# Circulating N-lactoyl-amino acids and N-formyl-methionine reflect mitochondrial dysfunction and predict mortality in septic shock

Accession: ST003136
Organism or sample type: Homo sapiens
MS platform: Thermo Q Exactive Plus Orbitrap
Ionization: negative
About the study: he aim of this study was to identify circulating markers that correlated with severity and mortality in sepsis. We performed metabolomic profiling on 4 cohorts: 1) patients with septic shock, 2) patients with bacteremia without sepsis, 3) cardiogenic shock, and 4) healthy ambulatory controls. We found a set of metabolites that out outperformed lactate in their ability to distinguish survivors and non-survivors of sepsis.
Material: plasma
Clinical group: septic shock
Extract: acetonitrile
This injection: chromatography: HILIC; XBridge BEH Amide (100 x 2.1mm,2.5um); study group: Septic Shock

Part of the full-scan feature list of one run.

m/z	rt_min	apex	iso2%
230.013	1.46	7.8e7	4
197.155	1.46	1.1e7	-
173.987	1.46	5.5e6	-
246.992	1.46	4.0e6	-
258.044	1.46	3.8e6	4
277.039	1.46	1.9e6	-
188.002	1.47	3.7e6	-
195.139	1.47	3.5e6	-
101.061	1.47	3.5e6	-
115.040	1.47	1.8e6	-
260.023	1.49	1.2e7	4
171.139	1.49	9.3e6	-
181.992	1.49	9.1e6	3
421.223	1.49	6.6e6	-
223.098	1.49	3.2e6	-
293.176	1.51	8.3e6	-
192.981	1.51	5.8e6	5
840.576	1.51	4.7e6	-
320.085	1.51	2.3e6	-
291.996	1.53	5.5e6	10
150.056	1.53	4.5e6	-
217.098	1.53	2.5e6	-
263.023	1.55	3.2e8	4
279.996	1.55	3.0e7	9
169.123	1.55	7.6e6	-
816.576	1.55	5.6e6	-
109.029	1.55	5.3e6	-
818.591	1.55	2.9e6	14
310.006	1.55	2.0e6	11
157.123	1.57	6.4e6	-
227.997	1.57	3.3e6	-
425.255	1.57	2.5e6	-
352.057	1.57	2.4e6	-
183.066	1.57	1.9e6	-
279.614	1.57	1.9e6	-
246.075	1.59	6.7e6	-
213.150	1.59	3.4e6	-
148.040	1.59	3.0e6	-
167.108	1.59	2.2e6	-
194.046	1.59	2.0e6	-
185.118	1.59	1.8e6	-
293.034	1.61	6.0e7	4
143.108	1.61	1.4e7	-
165.092	1.61	8.5e6	-
187.134	1.61	4.4e6	-
246.999	1.61	4.1e6	-
151.040	1.61	3.7e6	-
107.050	1.61	3.0e6	-
453.177	1.61	2.6e6	-
209.046	1.61	2.5e6	-
303.026	1.61	2.3e6	-
182.046	1.63	4.5e7	1
167.035	1.63	1.1e7	-
323.044	1.63	5.2e6	4
138.056	1.63	2.6e6	-
195.030	1.63	2.2e6	-
224.971	1.63	1.9e6	-
130.059	1.65	4.3e6	-
247.082	1.67	8.2e6	-
254.623	1.69	3.1e6	-
580.362	1.69	2.8e6	-
344.052	1.71	1.7e7	5
554.347	1.71	9.0e6	5
215.010	1.71	2.5e6	-
578.347	1.71	2.3e6	-
87.009	1.77	5.1e6	-
416.157	1.82	8.0e6	4
129.031	1.82	2.8e6	2
90.019	1.82	2.4e6	-
87.009	1.84	7.7e6	1
114.020	1.84	2.8e6	-
268.997	1.86	2.7e6	5
468.187	1.86	2.7e6	5
205.044	1.86	1.9e6	-
222.992	1.90	2.1e6	-
168.981	1.90	2.1e6	-
115.040	1.92	9.2e6	1
254.982	1.94	4.0e7	4
155.002	1.96	1.6e7	5
509.170	1.98	2.1e6	-
123.045	2.02	1.4e8	-
108.022	2.02	1.2e8	-
565.229	2.02	1.2e7	7
197.045	2.02	3.4e6	-
211.061	2.04	4.5e8	-
423.130	2.04	1.0e7	4
80.917	2.10	8.4e6	-
151.040	2.10	6.8e6	-
78.919	2.10	6.2e6	-
211.070	2.10	3.5e6	-
213.065	2.12	4.4e6	-
80.917	2.15	9.0e6	-
78.919	2.15	8.4e6	-
433.087	2.17	4.2e7	97
211.072	2.17	5.7e6	-
93.035	2.17	2.5e6	-
151.051	2.23	6.1e6	-
181.051	2.25	2.0e7	-
353.161	2.27	1.7e8	3
177.128	2.27	3.6e6	-
707.329	2.31	1.9e7	10
101.025	2.31	4.3e6	-
554.346	2.35	1.9e6	-
199.109	2.37	2.3e6	-
129.019	2.41	2.3e6	-
139.007	2.49	2.8e6	-
113.024	2.51	3.3e6	-
131.071	2.51	3.1e6	-
211.061	2.53	8.5e7	1
123.045	2.53	2.6e7	-
108.022	2.53	1.9e7	-
267.124	2.53	7.5e6	1
204.067	2.53	3.8e6	-
369.156	2.55	4.7e7	3
165.042	2.55	4.2e7	1
258.044	2.55	9.1e6	5
115.040	2.55	5.0e6	-
206.082	2.55	4.1e6	-
255.631	2.55	3.3e6	-
367.140	2.55	2.2e6	10
87.009	2.57	1.1e7	-
123.009	2.57	7.5e6	-
303.519	2.57	4.4e6	-
236.093	2.57	3.8e6	-
328.162	2.57	2.8e6	-
288.620	2.57	2.7e6	-
192.067	2.59	1.9e7	-
139.040	2.59	5.7e6	-
139.007	2.59	4.9e6	5
212.012	2.59	4.9e6	33
94.981	2.59	3.6e6	-
170.082	2.59	2.6e6	-
75.009	2.59	2.3e6	-
197.046	2.59	1.9e6	-
116.929	2.59	1.8e6	-
90.019	2.61	4.0e7	-
331.176	2.61	1.4e7	3
232.028	2.61	6.7e6	5
225.040	2.61	5.4e6	-
197.068	2.63	2.0e7	-
259.028	2.63	6.1e6	-
391.042	2.63	3.2e6	-
257.067	2.63	2.7e6	-
87.009	2.65	1.3e8	1
208.062	2.65	8.9e6	-
318.102	2.65	4.7e6	4
221.067	2.68	2.9e6	-
90.019	2.70	3.6e7	-
194.046	2.70	5.7e6	-
222.041	2.70	3.9e6	-
210.044	2.70	2.8e6	-
117.056	2.72	1.7e7	1
269.151	2.72	4.9e6	2
99.009	2.74	3.9e6	-
87.009	2.76	5.8e7	-
153.019	2.76	2.8e6	-
331.059	2.80	7.2e6	29
99.009	2.86	3.5e6	-
309.102	2.94	2.2e7	4
94.981	2.94	3.3e6	-
357.109	2.94	2.8e6	3
461.135	2.94	2.3e6	-
521.189	2.96	4.3e6	5
151.026	2.98	1.3e8	-
90.019	2.98	1.3e7	-
303.060	2.98	9.4e6	1
330.084	2.98	7.3e6	2
170.997	2.98	5.6e6	-
133.051	2.98	5.6e6	-
379.090	2.98	4.7e6	3
246.044	2.98	2.3e6	-
152.023	3.00	1.8e6	-
191.020	3.08	1.6e7	1
129.019	3.08	9.2e6	-
141.017	3.12	3.2e6	-
243.077	3.19	3.1e6	-
135.031	3.19	2.5e6	-
92.928	3.19	2.0e6	-
227.056	3.21	3.8e7	1
279.039	3.23	1.5e7	33
139.040	3.23	4.6e6	-
238.049	3.23	3.6e6	30
134.895	3.23	2.9e6	-
112.052	3.25	2.0e8	-
177.023	3.25	1.6e7	4
186.041	3.25	1.9e6	-
178.051	3.27	4.1e8	1
214.028	3.27	1.8e7	32
134.061	3.27	1.1e7	-
144.045	3.27	3.1e6	-
113.049	3.27	2.3e6	-
181.051	3.29	3.0e7	-
188.035	3.29	1.7e7	-
121.029	3.29	2.2e6	-
148.028	3.33	1.9e7	35
283.068	3.33	8.9e6	-
383.135	3.33	2.4e6	-
153.019	3.33	2.3e6	-
255.135	3.35	4.1e7	1
279.099	3.35	3.5e7	1
193.062	3.35	3.0e7	-
239.093	3.35	1.3e7	-
92.928	3.35	6.8e6	-
94.925	3.35	4.6e6	-
267.135	3.35	3.5e6	-
176.039	3.35	3.2e6	-
261.007	3.35	2.7e6	-
217.027	3.35	2.0e6	31
222.077	3.35	1.9e6	-
117.019	3.35	1.8e6	-
181.051	3.37	4.6e7	1
197.046	3.37	1.5e7	1
317.160	3.37	4.0e6	-
121.029	3.37	3.8e6	-
190.054	3.37	2.4e6	-
175.025	3.37	1.8e6	-
346.092	3.39	1.9e6	32
281.055	3.40	6.2e7	32
245.078	3.40	2.3e6	-
305.055	3.44	1.2e7	32
157.037	3.44	1.1e7	1
309.102	3.48	4.5e7	-
215.015	3.54	3.0e6	33
310.105	3.58	5.8e6	-
180.053	3.60	4.2e6	-
243.135	3.64	5.1e6	-
89.025	3.64	5.0e6	-
385.151	3.64	3.3e6	-
92.035	3.64	3.2e6	-
401.109	3.64	2.2e6	-
241.120	3.66	8.6e7	1
197.068	3.66	1.5e7	-
124.991	3.66	7.6e6	-
350.088	3.66	2.6e6	-
134.013	3.68	4.7e6	-
151.026	3.68	4.0e6	-
200.039	3.68	3.3e6	-
98.036	3.68	2.2e6	-
263.104	3.69	1.5e9	1
299.080	3.69	5.8e7	36
145.062	3.69	5.1e7	-
264.101	3.69	9.6e6	-
168.030	3.69	9.2e6	-
127.051	3.69	5.9e6	-
302.114	3.69	5.3e6	-
527.215	3.69	5.2e6	-
128.035	3.69	4.0e6	-
245.093	3.69	2.0e6	-
283.082	3.71	1.6e8	1
261.007	3.71	2.4e7	4
319.059	3.71	1.0e7	29
196.028	3.71	4.7e6	-
166.018	3.71	4.5e6	9
102.020	3.71	2.6e6	-
391.115	3.71	2.3e6	-
143.035	3.71	2.3e6	-
246.992	3.73	2.7e8	4
311.071	3.73	2.5e7	4
167.035	3.73	2.4e7	3
167.046	3.73	2.1e7	-
182.028	3.73	1.3e7	-
224.057	3.73	7.8e6	-
313.093	3.73	7.3e6	-
245.012	3.73	6.6e6	11
188.093	3.73	5.2e6	-
357.083	3.73	4.5e6	-
108.022	3.73	3.9e6	-
123.056	3.73	3.3e6	-
144.067	3.73	2.8e6	-
123.045	3.73	2.5e6	-
222.077	3.73	2.5e6	-
248.096	3.73	2.0e6	-
255.233	3.73	1.9e6	-
277.002	3.75	2.5e8	4
124.991	3.75	1.2e8	1
101.025	3.75	7.0e7	-
103.040	3.75	4.8e7	-
93.997	3.75	4.1e7	-
106.059	3.75	2.7e7	-
159.030	3.75	2.5e7	-
109.029	3.75	2.0e7	-
218.092	3.75	9.4e6	-
215.073	3.75	8.8e6	-
137.987	3.75	8.5e6	-
300.039	3.75	8.5e6	-
253.083	3.75	5.3e6	-
234.081	3.75	5.0e6	-
231.992	3.75	4.9e6	-
197.045	3.75	4.7e6	-
204.070	3.75	3.7e6	-
389.102	3.75	3.7e6	-
259.987	3.75	3.6e6	-
75.009	3.75	3.3e6	-
147.066	3.75	3.1e6	-
96.960	3.75	3.0e6	-
145.014	3.75	2.7e6	-
94.981	3.75	2.5e6	-
79.957	3.75	2.5e6	-
95.993	3.75	1.8e6	-
109.029	3.77	1.7e7	-
195.033	3.77	1.2e7	5
89.025	3.77	7.0e6	-
129.019	3.77	5.5e6	-
92.035	3.77	4.4e6	-
525.270	3.77	3.9e6	-
128.047	3.77	3.9e6	-
158.046	3.77	3.1e6	-
180.034	3.77	2.4e6	-
112.052	3.77	1.9e6	-
194.046	3.79	2.5e8	-
230.997	3.79	5.9e7	4
100.004	3.79	1.2e7	-
230.022	3.79	1.1e7	36
237.077	3.79	8.2e6	-
274.003	3.79	4.4e6	-
92.928	3.79	4.3e6	-
183.052	3.79	3.4e6	-
94.925	3.79	3.4e6	-
345.155	3.79	3.3e6	-
150.056	3.79	2.5e6	-
216.981	3.81	5.8e8	4
137.024	3.81	1.9e7	-
305.034	3.81	1.3e7	-
232.976	3.81	1.3e7	5
93.035	3.81	1.3e7	-
248.971	3.81	3.2e6	-
289.039	3.81	2.8e6	-
172.991	3.81	1.7e6	-
181.072	3.85	2.6e6	-
307.013	3.87	4.0e7	4
134.895	3.87	1.0e7	-
336.073	3.87	5.1e6	-
201.054	3.87	3.7e6	30
136.892	3.87	3.3e6	-
328.995	3.87	2.7e6	-
195.052	3.87	2.5e6	-
121.051	3.87	2.0e6	-
308.078	3.89	7.2e6	2
165.077	3.89	4.2e6	-
112.052	3.89	2.0e6	-
269.067	3.89	1.9e6	-
373.114	3.91	4.0e7	3
133.051	3.91	2.8e7	1
337.024	3.91	3.1e6	-
117.056	3.93	5.0e6	-
225.063	3.93	2.6e6	-
299.077	3.95	1.5e7	2
261.088	3.95	2.2e6	-
129.019	3.97	3.1e6	-
191.020	3.97	2.5e6	-
99.045	3.99	8.5e6	-
232.976	4.01	1.2e7	5
230.997	4.01	7.4e6	4
300.040	4.01	4.0e6	5
141.017	4.03	5.1e6	-
155.010	4.05	6.7e7	1
203.083	4.05	1.9e7	-
165.019	4.05	1.3e7	-
92.035	4.05	3.7e6	-
121.029	4.05	3.5e6	-
333.009	4.05	1.9e6	-
111.020	4.07	4.7e7	-
188.056	4.07	6.5e6	-
311.027	4.07	5.0e6	-
443.156	4.07	2.4e6	-
131.035	4.07	2.2e6	-
529.131	4.08	9.5e6	6
541.265	4.08	5.6e6	6
349.017	4.08	2.6e6	-
87.045	4.08	2.5e6	-
302.110	4.08	2.1e6	-
373.114	4.10	8.5e7	3
274.003	4.10	6.3e7	4
103.040	4.10	1.4e7	-
89.052	4.10	2.4e6	-
648.124	4.10	1.9e6	-
164.072	4.12	6.5e7	-
187.042	4.12	3.4e7	-
190.052	4.12	3.1e7	1
186.045	4.12	8.1e6	27
189.056	4.12	7.6e6	14
193.062	4.12	6.9e6	-
747.235	4.12	2.8e6	-
179.056	4.12	2.5e6	-
182.066	4.12	2.3e6	-
471.131	4.12	1.9e6	-
192.066	4.12	1.8e6	-
89.025	4.14	8.9e8	1
92.035	4.14	4.7e8	1
90.028	4.14	3.0e7	-
261.007	4.14	2.3e7	3
87.009	4.14	3.0e6	-
103.040	4.16	3.9e8	-
201.058	4.16	1.7e7	6
279.098	4.16	1.3e7	-
391.027	4.16	8.1e6	9
204.067	4.16	7.8e6	4
200.061	4.16	4.2e6	29
203.071	4.16	2.0e6	-
215.073	4.18	3.2e6	-
